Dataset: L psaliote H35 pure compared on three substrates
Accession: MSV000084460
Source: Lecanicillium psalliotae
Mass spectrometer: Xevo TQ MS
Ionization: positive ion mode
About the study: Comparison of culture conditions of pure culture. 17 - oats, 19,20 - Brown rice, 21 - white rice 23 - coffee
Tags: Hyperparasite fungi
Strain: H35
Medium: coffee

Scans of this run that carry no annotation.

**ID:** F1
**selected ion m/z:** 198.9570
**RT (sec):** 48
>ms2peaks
102.091 = 999
123.119 = 171
106.990 = 146
113.021 = 143
158.011 = 141
181.003 = 117
182.037 = 99
181.015 = 87
180.067 = 84
184.018 = 84
134.061 = 77
157.013 = 75
176.075 = 69
181.060 = 69
184.173 = 67
146.194 = 65
146.120 = 65
185.075 = 60
166.163 = 54
153.075 = 52
154.081 = 50
185.040 = 49
157.002 = 47
112.988 = 47
166.050 = 47
183.033 = 47
160.195 = 47
59.057 = 45

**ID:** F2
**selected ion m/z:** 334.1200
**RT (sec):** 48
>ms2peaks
150.040 = 999
291.026 = 480
289.015 = 479
319.034 = 455
306.185 = 439
225.046 = 353
247.005 = 351
294.971 = 328
173.070 = 313
319.060 = 306
310.061 = 282
334.121 = 274
121.026 = 272
292.061 = 267
295.049 = 267
251.019 = 259
213.996 = 242
294.024 = 232
245.021 = 227
143.080 = 217
250.041 = 217
250.067 = 217
259.102 = 202
277.066 = 192
277.017 = 184
123.044 = 182
245.051 = 182
249.035 = 177

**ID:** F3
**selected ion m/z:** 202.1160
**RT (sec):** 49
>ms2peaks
168.021 = 999
186.035 = 724
102.093 = 565
160.077 = 503
188.072 = 411
183.078 = 331
186.057 = 285
145.053 = 243
164.974 = 243
184.019 = 243
185.037 = 228
148.074 = 226
116.053 = 224
178.083 = 221
103.094 = 214
162.055 = 205
145.004 = 191
158.057 = 191
164.069 = 175
146.059 = 168
188.106 = 160
156.025 = 159
177.080 = 159
182.045 = 159
147.069 = 155
185.071 = 155
101.018 = 150
144.084 = 147

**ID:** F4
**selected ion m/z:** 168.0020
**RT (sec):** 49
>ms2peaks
123.066 = 999
150.053 = 746
129.014 = 542
147.019 = 447
109.054 = 394
128.954 = 368
123.075 = 343
121.078 = 331
122.059 = 331
130.006 = 331
94.043 = 284
150.060 = 240
124.084 = 216
130.989 = 216
164.865 = 205
139.136 = 200
143.030 = 190
132.047 = 184
94.069 = 180
78.993 = 147
153.049 = 132
124.070 = 126
109.138 = 121
125.067 = 121
87.001 = 120
152.072 = 120
114.968 = 116
140.114 = 115

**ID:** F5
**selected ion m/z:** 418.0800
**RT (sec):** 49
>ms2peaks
399.082 = 999
229.048 = 453
298.062 = 377
202.043 = 280
400.084 = 254
201.054 = 235
230.033 = 225
272.047 = 112
244.050 = 109
340.073 = 97
256.048 = 95
232.050 = 88
358.085 = 81
296.073 = 81
247.067 = 80
129.003 = 78
401.095 = 72
230.055 = 65
258.054 = 63
254.069 = 62
270.059 = 61
328.069 = 59
231.033 = 57
245.961 = 55
381.063 = 54
382.078 = 54
130.010 = 52
418.082 = 49

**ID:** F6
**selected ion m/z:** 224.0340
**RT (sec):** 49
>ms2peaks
206.079 = 999
97.967 = 491
178.087 = 398
162.057 = 373
140.961 = 318
185.990 = 311
194.051 = 298
121.058 = 289
142.907 = 277
208.065 = 253
130.996 = 251
122.062 = 211
178.066 = 209
163.062 = 208
188.070 = 204
160.077 = 202
183.024 = 197
190.993 = 191
139.975 = 178
162.101 = 167
177.069 = 155
165.106 = 153
152.072 = 151
194.081 = 149
181.988 = 147
209.010 = 135
158.974 = 129
164.074 = 118

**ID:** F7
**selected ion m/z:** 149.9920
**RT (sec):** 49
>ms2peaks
122.063 = 999
108.044 = 548
124.042 = 357
135.032 = 342
145.821 = 306
134.057 = 242
121.028 = 195
132.082 = 194
109.052 = 180
80.052 = 179
132.043 = 177
82.943 = 169
94.063 = 169
110.033 = 155
107.071 = 144
104.051 = 130
135.064 = 123
108.077 = 112
119.062 = 101
133.004 = 101
94.081 = 97
120.046 = 97
138.088 = 97
53.042 = 94
110.063 = 94
133.999 = 94
89.990 = 86
106.068 = 83

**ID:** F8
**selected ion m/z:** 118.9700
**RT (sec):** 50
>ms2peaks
92.024 = 999
77.035 = 853
117.049 = 288
92.053 = 202
104.049 = 202
93.050 = 180
110.056 = 180
117.059 = 174
102.011 = 168
94.058 = 146

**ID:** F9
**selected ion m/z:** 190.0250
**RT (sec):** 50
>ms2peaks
148.072 = 999
162.094 = 804
179.988 = 771
174.057 = 589
172.022 = 586
156.025 = 571
172.074 = 564
133.051 = 532
168.920 = 396
87.001 = 395
174.037 = 376
163.096 = 370
134.062 = 350
119.084 = 349
164.069 = 344
171.023 = 337
146.066 = 331
176.068 = 331
120.078 = 318
150.055 = 311
133.074 = 292
175.087 = 292
131.999 = 246
144.078 = 234
130.990 = 225
151.082 = 221
131.001 = 216
177.051 = 214

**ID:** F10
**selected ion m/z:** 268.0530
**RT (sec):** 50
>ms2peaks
136.062 = 999
208.095 = 51
227.990 = 48
192.067 = 45
137.062 = 40
232.019 = 38
185.004 = 35
154.008 = 32
227.049 = 32
250.103 = 32
225.032 = 31
226.987 = 28
142.977 = 26
166.997 = 26
127.972 = 24
229.047 = 21

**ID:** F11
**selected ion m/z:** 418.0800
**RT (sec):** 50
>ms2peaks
399.081 = 999
230.034 = 364
202.043 = 283
288.958 = 265
258.034 = 253
257.045 = 219
358.086 = 210
335.023 = 203
400.088 = 197
231.053 = 170
201.043 = 154
237.032 = 152
214.063 = 136
244.055 = 124
372.250 = 122
281.072 = 117
354.089 = 117
171.019 = 115
265.049 = 115
262.975 = 110
229.050 = 106
188.030 = 101
400.119 = 100
172.031 = 97
96.007 = 94
217.043 = 92
254.094 = 92
373.257 = 92

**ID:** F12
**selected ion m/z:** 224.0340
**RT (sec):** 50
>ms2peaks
97.969 = 999
186.036 = 808
142.910 = 777
145.006 = 564
140.964 = 514
206.067 = 506
160.074 = 484
141.954 = 419
185.003 = 419
206.088 = 409
150.050 = 342
134.059 = 338
123.976 = 328
141.998 = 324
185.029 = 291
183.932 = 282
140.946 = 268
204.982 = 259
207.032 = 255
108.903 = 242
85.044 = 237
93.975 = 229
166.963 = 229
162.051 = 189
150.061 = 185
124.928 = 160
184.025 = 160
140.026 = 155

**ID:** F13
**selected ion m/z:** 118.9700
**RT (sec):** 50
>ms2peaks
94.027 = 999
92.050 = 547
79.044 = 307
117.057 = 297
65.040 = 282
102.013 = 202
93.031 = 183
91.044 = 155

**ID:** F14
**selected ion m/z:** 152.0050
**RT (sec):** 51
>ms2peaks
113.964 = 999
72.936 = 462
111.963 = 270
135.028 = 266
134.062 = 251
136.041 = 251
110.059 = 208
95.086 = 192
97.054 = 161
135.099 = 161
107.075 = 153
134.098 = 137
108.079 = 114
123.065 = 114
106.064 = 110
108.040 = 110
136.075 = 110
110.036 = 106
126.054 = 106
70.948 = 98
128.069 = 98
81.054 = 90
92.053 = 78
85.066 = 77
137.016 = 74
110.953 = 73
136.008 = 63
113.923 = 59

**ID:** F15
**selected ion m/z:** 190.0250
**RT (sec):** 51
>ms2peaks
119.073 = 999
146.062 = 972
174.093 = 876
94.017 = 651
174.060 = 603
121.011 = 527
180.085 = 500
153.008 = 490
172.077 = 490
63.942 = 471
133.054 = 471
157.006 = 471
110.954 = 443
130.993 = 427
106.994 = 424
176.066 = 424
132.077 = 415
175.059 = 396
98.085 = 384
165.105 = 377
144.049 = 368
86.060 = 365
171.013 = 364
140.948 = 358
149.040 = 358
109.943 = 330
147.066 = 321
156.026 = 311

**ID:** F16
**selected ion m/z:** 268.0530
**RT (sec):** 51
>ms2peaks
136.062 = 999
78.995 = 178
198.030 = 178
223.011 = 112
137.066 = 97
139.004 = 82
239.004 = 80
232.017 = 74
109.079 = 72
220.993 = 72
210.981 = 68
253.021 = 65
211.043 = 63
226.001 = 62
190.011 = 61
185.005 = 60
227.014 = 58
138.995 = 57
207.007 = 55
208.096 = 54
153.046 = 53
249.084 = 53
228.007 = 51
224.090 = 50
226.980 = 50
171.126 = 49
184.860 = 49
231.076 = 49

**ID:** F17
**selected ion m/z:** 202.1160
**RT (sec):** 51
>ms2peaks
186.054 = 999
186.036 = 600
145.008 = 597
187.041 = 500
182.980 = 371
124.973 = 347
202.114 = 337
160.079 = 331
188.070 = 323
134.058 = 313
143.030 = 313
168.021 = 270
162.056 = 254
130.031 = 246
178.082 = 246
112.033 = 226
130.997 = 225
105.071 = 217
137.019 = 217
140.028 = 217
102.996 = 197
156.025 = 197
169.052 = 197
162.999 = 197
107.049 = 193
116.977 = 193
184.021 = 193
160.026 = 191

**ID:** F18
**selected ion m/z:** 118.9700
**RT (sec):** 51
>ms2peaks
92.052 = 999
78.035 = 900
92.107 = 702
92.044 = 701
90.053 = 589
102.009 = 436
104.047 = 411

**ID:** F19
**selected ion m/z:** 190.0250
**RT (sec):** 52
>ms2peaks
130.992 = 999
174.148 = 945
172.017 = 912
173.073 = 864
175.057 = 829
134.061 = 648
102.995 = 622
146.055 = 562
171.023 = 518
87.000 = 444
155.026 = 389
174.035 = 384
145.024 = 336
174.058 = 334
160.057 = 328
110.955 = 327
140.924 = 311
144.021 = 311
146.977 = 311
89.040 = 294
130.006 = 251
151.038 = 251
172.074 = 251
176.084 = 246
129.010 = 242
148.066 = 242
173.020 = 242
158.016 = 239

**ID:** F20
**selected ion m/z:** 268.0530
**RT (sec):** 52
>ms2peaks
136.062 = 999
136.051 = 174
227.008 = 153
181.011 = 144
238.104 = 126
228.083 = 113
228.992 = 105
240.114 = 93
223.098 = 81
226.008 = 76
145.020 = 76
232.012 = 67
208.969 = 63
184.916 = 63
224.089 = 60
72.938 = 57
197.989 = 56
252.050 = 56
251.014 = 54
158.978 = 54
164.974 = 53
231.015 = 53
225.991 = 52
226.030 = 51
228.019 = 51
176.075 = 50
179.940 = 49
199.019 = 47

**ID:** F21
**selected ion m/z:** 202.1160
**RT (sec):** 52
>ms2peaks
187.022 = 999
188.070 = 938
130.995 = 537
168.950 = 511
122.021 = 481
160.078 = 385
175.064 = 365
145.007 = 340
100.005 = 333
185.036 = 330
165.027 = 321
142.987 = 291
102.997 = 261
141.028 = 236
184.022 = 226
156.019 = 222
163.001 = 215
133.932 = 211
142.007 = 211
146.056 = 211
186.036 = 201
120.976 = 191
187.062 = 187
120.050 = 186
184.129 = 180
91.050 = 175
113.016 = 170
163.037 = 165

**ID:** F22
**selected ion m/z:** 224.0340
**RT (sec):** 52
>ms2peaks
97.970 = 999
184.019 = 469
183.933 = 464
145.006 = 462
141.957 = 415
142.905 = 393
206.081 = 355
208.094 = 313
183.023 = 278
179.090 = 216
187.012 = 209
186.036 = 198
113.961 = 195
164.068 = 185
140.955 = 182
185.041 = 172
207.036 = 157
155.987 = 152
188.076 = 150
178.083 = 139
176.064 = 134
182.048 = 134
139.037 = 129
204.948 = 124
188.033 = 119
165.922 = 117
124.895 = 116
185.981 = 112

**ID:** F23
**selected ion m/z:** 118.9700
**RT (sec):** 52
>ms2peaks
93.056 = 999
91.039 = 910
65.043 = 797
93.028 = 614
80.050 = 478
102.010 = 319

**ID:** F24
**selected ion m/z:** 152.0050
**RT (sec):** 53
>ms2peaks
113.963 = 999
72.937 = 461
135.029 = 295
136.041 = 150
112.038 = 107
135.096 = 86
152.007 = 85
107.069 = 80
119.075 = 76
135.039 = 74
105.036 = 70
69.041 = 65
111.966 = 63
97.025 = 59
112.970 = 53
69.062 = 51
124.079 = 46
109.077 = 44
133.009 = 40
133.099 = 39
110.060 = 38
110.961 = 38
123.071 = 37
80.049 = 33
93.006 = 33
83.046 = 27
136.080 = 27
114.989 = 27

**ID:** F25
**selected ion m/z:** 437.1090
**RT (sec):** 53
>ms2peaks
351.062 = 999
365.416 = 559
247.944 = 546
399.265 = 546
258.048 = 440
365.228 = 422
365.297 = 422
397.259 = 394
356.246 = 348
311.189 = 285
419.983 = 285
361.221 = 273
408.016 = 273
345.009 = 261
314.883 = 254
380.435 = 248
354.097 = 242
375.215 = 223
256.920 = 205
289.967 = 205
365.374 = 205
396.291 = 202
133.096 = 192
335.208 = 192
396.276 = 187
329.049 = 186
198.028 = 180
337.204 = 180

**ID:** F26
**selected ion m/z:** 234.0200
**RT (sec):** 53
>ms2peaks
216.066 = 999
206.083 = 884
194.949 = 446
198.037 = 320
108.046 = 315
217.071 = 248
160.076 = 229
138.055 = 227
204.777 = 176
188.071 = 175
195.928 = 164
190.093 = 163
194.958 = 161
197.013 = 161
218.080 = 155
118.970 = 153
188.061 = 141
144.020 = 138
157.009 = 136
215.081 = 125
92.969 = 123
166.127 = 123
190.081 = 121
174.930 = 118
206.184 = 118
219.091 = 116
137.084 = 110
166.960 = 110

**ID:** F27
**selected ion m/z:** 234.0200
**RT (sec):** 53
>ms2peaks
216.064 = 999
206.079 = 534
188.069 = 501
194.953 = 422
167.073 = 246
195.930 = 245
108.039 = 198
192.978 = 187
220.092 = 185
195.125 = 180
217.069 = 165
218.079 = 161
200.997 = 156
215.059 = 150
166.959 = 140
218.963 = 132
114.946 = 128
192.097 = 114
146.974 = 113
190.084 = 112
195.008 = 112
194.090 = 106
189.100 = 106
160.075 = 103
217.100 = 101
130.980 = 97
72.042 = 95
98.951 = 92

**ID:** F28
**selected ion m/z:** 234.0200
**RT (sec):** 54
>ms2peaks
216.063 = 999
188.070 = 935
108.047 = 825
206.076 = 629
160.077 = 486
192.976 = 456
152.897 = 455
116.946 = 442
218.075 = 392
122.061 = 343
194.954 = 333
175.079 = 330
197.006 = 317
164.071 = 294
189.069 = 286
195.021 = 286
110.029 = 281
220.025 = 277
195.933 = 277
193.936 = 272
199.025 = 268
175.915 = 263
197.060 = 245
150.961 = 227
158.005 = 223
192.966 = 211
118.993 = 210
176.068 = 210

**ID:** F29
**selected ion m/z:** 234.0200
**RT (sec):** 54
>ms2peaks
216.066 = 999
188.071 = 803
206.077 = 559
108.046 = 454
218.075 = 370
206.090 = 337
189.064 = 318
176.908 = 310
197.042 = 242
194.952 = 214
121.962 = 212
164.986 = 209
154.124 = 202
197.006 = 199
136.040 = 191
160.080 = 186
146.970 = 141
120.955 = 134
152.902 = 121
162.093 = 119
140.904 = 116
190.087 = 114
188.051 = 108
132.957 = 106
124.039 = 103
192.979 = 103
146.990 = 101
120.045 = 98

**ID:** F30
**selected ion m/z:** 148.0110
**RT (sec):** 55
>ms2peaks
130.008 = 999
108.043 = 692
122.060 = 392
86.020 = 299
88.981 = 277
121.077 = 223
110.036 = 208
131.010 = 202
109.044 = 193
132.078 = 172
78.998 = 157
102.098 = 109
105.952 = 90
120.076 = 90
80.038 = 87
131.060 = 81
110.012 = 81
93.036 = 72
133.056 = 72

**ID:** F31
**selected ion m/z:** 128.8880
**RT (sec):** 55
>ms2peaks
112.035 = 999
104.060 = 794
103.054 = 290
118.053 = 290
77.044 = 226

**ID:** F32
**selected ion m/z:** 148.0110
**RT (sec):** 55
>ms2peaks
130.009 = 999
108.044 = 453
78.997 = 432
86.020 = 260
135.028 = 252
88.981 = 249
122.060 = 237
120.084 = 201
120.049 = 156
92.057 = 137
132.082 = 135
92.048 = 128
146.057 = 99
89.031 = 93
121.024 = 84
106.068 = 78
120.027 = 78
133.067 = 73
122.080 = 70
131.070 = 69
122.070 = 69
103.028 = 63
80.051 = 57
121.042 = 57
132.999 = 51
122.052 = 42
109.044 = 41

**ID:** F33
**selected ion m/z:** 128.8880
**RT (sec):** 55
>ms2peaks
117.061 = 999
86.016 = 899
103.053 = 679
104.047 = 482
112.037 = 428
104.038 = 351
102.045 = 340
112.045 = 306

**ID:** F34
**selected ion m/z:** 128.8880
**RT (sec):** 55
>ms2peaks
117.050 = 999

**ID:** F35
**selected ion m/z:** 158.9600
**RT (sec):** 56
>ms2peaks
144.044 = 999
102.997 = 939
132.080 = 666
72.063 = 515
116.974 = 455
120.023 = 447
134.821 = 350
144.025 = 328
105.983 = 320
117.016 = 316

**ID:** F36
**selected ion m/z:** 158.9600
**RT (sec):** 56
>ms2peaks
144.054 = 999
144.024 = 426
144.042 = 333
116.978 = 307
117.958 = 307
131.050 = 225
140.061 = 225
102.997 = 177
117.013 = 172
145.058 = 149
119.086 = 139
142.903 = 139
117.037 = 134
72.985 = 125
116.028 = 101
129.068 = 101
103.028 = 96
116.042 = 91
135.019 = 91
104.039 = 86
143.059 = 81
117.068 = 76
123.048 = 67
101.048 = 62
121.002 = 61

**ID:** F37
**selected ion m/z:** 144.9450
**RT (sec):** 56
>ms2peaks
130.008 = 999
78.998 = 560
88.981 = 221
127.049 = 125
103.007 = 121
60.989 = 100
120.082 = 86
118.058 = 86
102.015 = 83
103.956 = 83
118.068 = 73
121.021 = 66
120.038 = 55
119.047 = 52
112.038 = 49
133.047 = 49
64.927 = 48
86.018 = 46
102.950 = 45
130.059 = 42
120.050 = 37

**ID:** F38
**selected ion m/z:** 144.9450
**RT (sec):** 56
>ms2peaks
130.007 = 999
102.012 = 507
78.995 = 284
88.981 = 269
120.081 = 202
103.954 = 157
133.049 = 156
121.027 = 153
129.046 = 140
116.048 = 120
88.991 = 109
119.065 = 107
106.986 = 87
80.053 = 70
91.051 = 70
94.957 = 70
103.058 = 70
118.058 = 64
105.948 = 61
60.989 = 59

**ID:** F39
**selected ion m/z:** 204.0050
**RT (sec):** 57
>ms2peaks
145.010 = 999
166.957 = 692
186.056 = 689
159.024 = 429
103.085 = 407
158.055 = 395
106.046 = 384
188.074 = 373
190.035 = 362
144.985 = 345
160.087 = 340
190.083 = 328
102.097 = 306
146.965 = 295
188.051 = 283
125.017 = 262
162.174 = 262
112.989 = 256
201.094 = 251

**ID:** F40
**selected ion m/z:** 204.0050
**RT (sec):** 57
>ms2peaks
145.009 = 999
102.943 = 906
162.032 = 882
188.046 = 876
178.063 = 664
188.066 = 639
116.069 = 625
123.948 = 625
106.066 = 617
187.016 = 586
130.986 = 578
187.058 = 461
161.104 = 438
188.906 = 406
143.033 = 398
159.026 = 377
123.057 = 367
101.018 = 359
190.031 = 336
120.953 = 305
191.065 = 272
163.086 = 266
136.986 = 250
190.087 = 240
116.977 = 226
164.980 = 219
159.135 = 217
186.083 = 214

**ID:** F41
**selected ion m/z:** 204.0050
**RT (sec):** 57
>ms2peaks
178.083 = 999
188.047 = 683
145.007 = 669
170.038 = 471
135.004 = 436
101.020 = 433
163.069 = 350
106.991 = 303
84.959 = 293
164.981 = 287
185.022 = 277
114.994 = 272
135.137 = 256
187.014 = 235
119.905 = 230
135.068 = 214
117.057 = 199
144.059 = 194
162.071 = 194
176.072 = 189
166.087 = 188
177.143 = 188
187.059 = 178
88.981 = 167
130.988 = 162
157.064 = 162
80.957 = 161
188.036 = 156

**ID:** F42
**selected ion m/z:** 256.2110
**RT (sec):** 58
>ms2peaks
133.002 = 999
162.104 = 615
186.984 = 609
117.959 = 562
172.017 = 542
197.968 = 529
225.135 = 527
199.016 = 516
157.005 = 503
153.018 = 476
239.009 = 408
137.961 = 390
242.258 = 390
109.916 = 390
100.025 = 377
215.053 = 371
142.992 = 364
175.911 = 357
195.056 = 337
232.771 = 331
165.999 = 323
73.881 = 304
220.986 = 298
144.017 = 291
216.024 = 285
78.023 = 270
232.030 = 265

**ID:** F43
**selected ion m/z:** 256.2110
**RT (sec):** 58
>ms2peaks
133.000 = 999
173.011 = 451
143.028 = 406
136.023 = 367
199.019 = 346
215.044 = 343
132.958 = 336
173.963 = 272
158.152 = 264
140.072 = 234
253.032 = 233
198.055 = 229
140.063 = 227
180.092 = 208
241.003 = 199
158.984 = 190
249.852 = 190
239.078 = 185
239.093 = 182
217.046 = 182
114.945 = 161
169.005 = 151
156.975 = 147
189.085 = 143
197.039 = 143
200.966 = 143
173.028 = 136
203.106 = 125

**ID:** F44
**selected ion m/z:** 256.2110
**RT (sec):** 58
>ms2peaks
133.001 = 999
199.020 = 349
240.010 = 321
173.000 = 296
213.030 = 226
135.984 = 222
99.955 = 218
213.082 = 187
238.070 = 162
152.039 = 152
157.011 = 152
231.178 = 152
155.007 = 137
168.975 = 137
158.985 = 127
212.987 = 127
178.057 = 113
232.988 = 113
132.961 = 109
237.094 = 109
239.020 = 106
200.992 = 102
223.091 = 99
171.040 = 95
206.076 = 95
170.012 = 92
224.942 = 92
214.979 = 92

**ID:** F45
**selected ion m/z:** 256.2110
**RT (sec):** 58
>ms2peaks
133.002 = 999
214.034 = 863
130.931 = 460
199.022 = 348
191.013 = 318
195.942 = 301
214.060 = 261
215.051 = 261
198.995 = 250
106.036 = 216
120.083 = 210
129.961 = 182
170.035 = 176
129.999 = 165
238.900 = 165
100.080 = 159
196.917 = 159
216.904 = 153
217.962 = 153
196.021 = 152
159.929 = 148
173.956 = 148
197.024 = 142
216.045 = 142
224.015 = 142
240.034 = 142
125.098 = 136
176.964 = 136

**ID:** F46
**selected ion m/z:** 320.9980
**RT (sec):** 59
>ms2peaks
191.012 = 999
230.044 = 537
173.007 = 396
187.053 = 323
283.151 = 288
242.027 = 190
260.927 = 189
145.006 = 176
129.014 = 175
304.032 = 163
164.109 = 155
279.054 = 152
175.028 = 144
282.100 = 139
243.006 = 133
199.014 = 128
267.060 = 128
173.038 = 125
302.096 = 120
208.123 = 115
251.063 = 108
201.005 = 104
232.928 = 99
119.028 = 96
233.907 = 96
264.058 = 96
241.900 = 93
242.077 = 91

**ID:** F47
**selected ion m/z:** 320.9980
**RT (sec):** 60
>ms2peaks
191.012 = 999
204.948 = 250
260.935 = 237
189.914 = 209
245.032 = 206
187.054 = 186
143.024 = 181
234.975 = 174
67.932 = 167
173.005 = 165
158.992 = 155
161.917 = 139
145.008 = 137
253.949 = 135
277.037 = 135
207.058 = 130
249.178 = 130
259.926 = 118
282.047 = 118
303.069 = 116
232.934 = 109
187.214 = 107
231.973 = 102
190.963 = 93
207.975 = 88
279.026 = 88
93.010 = 88
129.013 = 87

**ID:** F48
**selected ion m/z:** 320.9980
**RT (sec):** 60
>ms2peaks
191.013 = 999
116.920 = 443
195.932 = 395
129.012 = 365
147.023 = 307
93.015 = 255
188.985 = 219
281.120 = 218
214.927 = 199
158.980 = 195
192.022 = 191
285.179 = 191
279.106 = 186
233.903 = 183
197.036 = 171
283.097 = 166
232.936 = 164
279.255 = 160
187.051 = 159
210.901 = 155
216.938 = 155
242.077 = 152
243.045 = 144
243.005 = 140
232.975 = 136
239.015 = 136
161.034 = 132
188.898 = 132

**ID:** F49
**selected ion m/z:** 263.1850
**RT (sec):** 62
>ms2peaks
204.951 = 999
65.883 = 575
160.963 = 519
234.132 = 375
234.040 = 349
151.924 = 332
138.090 = 319
218.115 = 306
205.912 = 272
206.005 = 260
166.010 = 246
77.020 = 230
59.929 = 228
222.085 = 226
167.077 = 221
241.942 = 221
133.920 = 209
135.018 = 204
81.908 = 200
239.190 = 200

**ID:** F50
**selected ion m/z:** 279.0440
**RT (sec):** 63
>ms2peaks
201.046 = 999
202.047 = 70
196.946 = 66
143.884 = 48

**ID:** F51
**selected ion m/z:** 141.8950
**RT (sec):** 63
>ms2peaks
102.011 = 999
60.987 = 138
120.021 = 61
103.096 = 53
96.024 = 25
81.941 = 25
120.966 = 23
134.013 = 23
120.029 = 22
112.040 = 21
